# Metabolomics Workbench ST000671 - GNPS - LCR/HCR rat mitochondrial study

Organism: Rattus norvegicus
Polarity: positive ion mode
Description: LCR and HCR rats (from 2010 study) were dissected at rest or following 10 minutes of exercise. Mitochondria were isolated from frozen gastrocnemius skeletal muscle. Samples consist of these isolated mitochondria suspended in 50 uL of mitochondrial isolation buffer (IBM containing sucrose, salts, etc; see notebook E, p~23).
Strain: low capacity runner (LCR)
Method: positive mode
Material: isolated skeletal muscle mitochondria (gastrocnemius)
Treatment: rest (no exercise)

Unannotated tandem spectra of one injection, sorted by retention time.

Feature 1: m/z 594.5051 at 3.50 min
100.119;67 121.069;8 133.088;9 165.095;29 177.110;30 235.108;11 277.224;50 594.499;100

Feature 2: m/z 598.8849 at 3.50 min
57.074;59 87.047;23 90.059;13 121.063;36 122.067;12 133.087;12 147.088;13 149.087;13 165.091;56 166.101;14 167.102;18 177.111;23 233.188;100 234.185;16 234.197;16 235.129;16 277.218;73 278.216;41 279.234;12 315.186;12 321.244;13 407.200;50 477.771;23 495.263;31 596.988;17

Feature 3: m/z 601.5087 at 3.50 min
121.066;5 133.087;8 165.092;7 177.113;5 277.218;6 278.221;7 359.208;25 360.211;35 471.332;35 472.336;100 584.461;60

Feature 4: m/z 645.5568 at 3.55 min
133.087;6 177.113;5 277.217;5 278.221;5 403.234;14 404.238;20 515.359;19 516.362;100 628.487;35

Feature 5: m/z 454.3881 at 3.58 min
89.058;4 121.069;9 165.088;4 227.132;34 325.233;17 339.237;6 454.391;100

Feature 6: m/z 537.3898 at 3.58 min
57.073;53 87.047;12 89.062;10 103.041;15 113.130;12 121.066;30 131.074;11 133.087;41 135.081;18 147.079;24 165.091;36 177.094;17 189.072;12 191.096;10 205.070;34 209.115;23 233.190;100 259.216;15 267.120;12 277.216;75 279.142;14 321.241;13 323.164;25 352.734;11 356.290;11 379.244;15 416.724;38 467.306;12 528.883;13 529.383;13

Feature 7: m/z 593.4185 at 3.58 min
89.072;13 100.114;58 233.184;26 593.417;100

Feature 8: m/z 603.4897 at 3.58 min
121.064;1 133.088;2 165.092;2 166.096;2 177.113;1 278.222;1 279.224;1 359.207;2 360.211;6 361.213;13 362.217;6 472.331;3 473.339;16 474.340;25 585.465;2 586.467;16 603.493;100

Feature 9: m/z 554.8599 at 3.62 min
57.074;87 58.075;21 121.067;33 122.073;45 165.084;49 210.119;32 233.186;100 234.194;33 234.205;25 235.196;29 277.223;36 427.313;56 446.237;46 512.333;12

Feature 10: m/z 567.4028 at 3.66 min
57.075;2 87.046;1 89.063;1 121.067;3 133.089;1 147.081;1 165.088;2 177.112;2 209.121;1 227.133;1 233.187;2 277.210;4 277.224;1 446.766;3 567.403;100

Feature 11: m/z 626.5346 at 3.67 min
88.076;1 88.113;25 626.533;100

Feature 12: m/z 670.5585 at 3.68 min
88.113;6 541.157;18 597.221;29 653.279;100 670.558;44

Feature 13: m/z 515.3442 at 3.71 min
121.070;5 133.059;2 149.098;2 165.087;3 227.126;3 233.184;8 233.196;2 273.155;10 277.220;5 384.276;1 386.286;13 394.707;4 515.347;100

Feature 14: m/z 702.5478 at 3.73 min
57.073;1 121.064;1 133.085;1 135.078;1 149.094;1 163.109;1 165.094;2 177.107;1 209.119;1 253.156;2 291.226;1 291.244;1 321.246;1 403.242;2 403.356;2 447.257;2 447.378;2 471.332;1 485.348;1 503.311;1 559.385;6 559.409;1 573.401;11 685.528;15 702.550;100

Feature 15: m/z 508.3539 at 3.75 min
57.074;4 87.045;1 89.062;1 103.042;1 113.131;1 119.051;1 121.064;5 133.087;1 135.081;1 147.081;2 149.096;1 165.089;2 177.111;1 179.102;1 209.118;1 221.115;1 223.096;1 233.192;7 235.132;1 245.193;1 259.206;1 275.237;1 277.216;7 279.152;1 303.232;1 308.707;1 311.148;1 321.246;2 387.714;1 399.208;1 423.273;1 443.775;2 467.276;1 467.299;1 506.733;1 508.354;100

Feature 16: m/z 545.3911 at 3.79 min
57.071;1 131.073;2 233.187;7 277.213;9 377.091;9 543.634;4 545.393;100

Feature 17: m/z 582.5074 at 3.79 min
88.076;3 88.113;30 582.506;100

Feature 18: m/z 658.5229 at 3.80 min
89.063;1 121.065;1 133.083;2 165.090;3 177.108;1 221.139;1 277.214;2 291.234;2 321.248;2 335.254;2 403.230;6 423.315;1 515.357;10 529.371;15 641.497;17 658.522;100

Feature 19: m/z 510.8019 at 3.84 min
59.064;31 60.082;5 271.150;100

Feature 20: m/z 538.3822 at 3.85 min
57.073;28 88.075;62 88.112;100 281.052;31

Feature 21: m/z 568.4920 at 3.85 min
57.072;4 74.097;24 87.046;3 89.058;5 133.089;19 147.084;5 149.098;10 175.094;4 177.107;11 233.188;8 277.219;14 568.499;100

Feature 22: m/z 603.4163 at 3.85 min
57.069;1 71.088;1 77.042;2 87.045;2 89.064;1 121.065;2 133.087;1 135.078;1 165.086;1 175.098;3 177.119;4 209.118;1 259.200;3 275.224;3 277.213;6 475.771;4 525.340;2 603.415;100

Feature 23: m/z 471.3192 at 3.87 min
88.117;10 121.060;29 166.090;27 209.111;23 227.128;87 228.134;100 229.137;92 233.193;8 342.269;19

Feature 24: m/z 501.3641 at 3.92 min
121.062;8 233.188;5 277.223;6 501.368;100

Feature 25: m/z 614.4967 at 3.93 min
89.061;2 121.063;1 165.086;3 177.118;1 184.074;3 209.115;1 227.137;1 277.223;1 359.198;5 359.216;3 447.380;2 471.321;4 471.341;6 485.343;15 485.361;3 515.369;4 597.438;1 597.460;3 597.482;13 614.496;100

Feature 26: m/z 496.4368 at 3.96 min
413.268;5 414.267;5 496.439;100

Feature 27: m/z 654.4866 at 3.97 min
88.114;23 165.091;5 211.169;24 261.230;5 277.221;9 525.175;13 581.228;60 637.302;100 652.415;5

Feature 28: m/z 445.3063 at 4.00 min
121.060;7 280.950;12 296.988;20 315.194;3 316.183;6 428.312;37 445.308;100

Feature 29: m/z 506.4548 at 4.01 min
83.088;4 100.113;33 506.458;100

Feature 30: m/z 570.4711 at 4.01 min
57.071;6 89.058;13 100.114;5 131.068;6 133.088;6 165.088;9 177.090;50 177.103;10 291.223;6 291.235;18 315.182;78 427.308;25 427.325;13 441.314;43 553.441;100 553.474;4

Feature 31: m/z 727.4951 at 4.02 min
57.074;1 133.085;5 165.091;3 207.135;7 279.164;5 727.492;100

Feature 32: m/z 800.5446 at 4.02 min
57.074;1 121.064;1 135.074;1 147.078;1 149.098;1 177.088;1 184.071;2 221.113;4 233.199;1 239.133;3 245.189;1 277.216;2 279.163;1 297.181;1 351.246;3 782.572;1 783.398;3 800.541;100

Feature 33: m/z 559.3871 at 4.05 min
57.071;16 233.194;3 247.207;10 321.234;12 559.384;100

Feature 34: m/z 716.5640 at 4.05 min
89.067;1 133.088;5 147.076;1 177.112;2 177.120;2 191.113;1 275.238;1 277.221;2 291.232;1 417.373;2 447.254;2 461.399;1 471.340;1 559.382;3 573.403;7 587.431;1 699.346;1 699.376;1 699.402;1 699.537;18 699.565;3 716.566;100

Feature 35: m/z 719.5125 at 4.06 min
133.086;6 177.111;4 221.131;3 646.426;7 654.921;11 702.478;4 711.012;22 711.515;8 717.230;8 719.511;100

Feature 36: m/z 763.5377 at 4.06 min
133.086;11 179.109;8 180.107;10 219.176;95 220.178;100 221.179;14 690.399;7 698.968;12 746.447;9 746.471;19

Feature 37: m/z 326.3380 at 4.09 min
88.116;67 177.112;36 256.262;100

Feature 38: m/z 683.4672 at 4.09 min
131.072;1 133.079;1 133.087;3 163.110;3 165.087;2 175.094;4 233.191;3 275.232;3 277.214;3 277.225;2 319.247;1 666.336;10 683.469;100

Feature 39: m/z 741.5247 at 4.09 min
89.059;10 133.083;35 235.133;5 321.243;9 459.277;22 733.018;100

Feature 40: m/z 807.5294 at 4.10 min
121.062;3 147.084;4 160.922;1 184.078;7 247.204;4 275.198;6 278.231;1 447.792;1 790.548;10 807.520;100
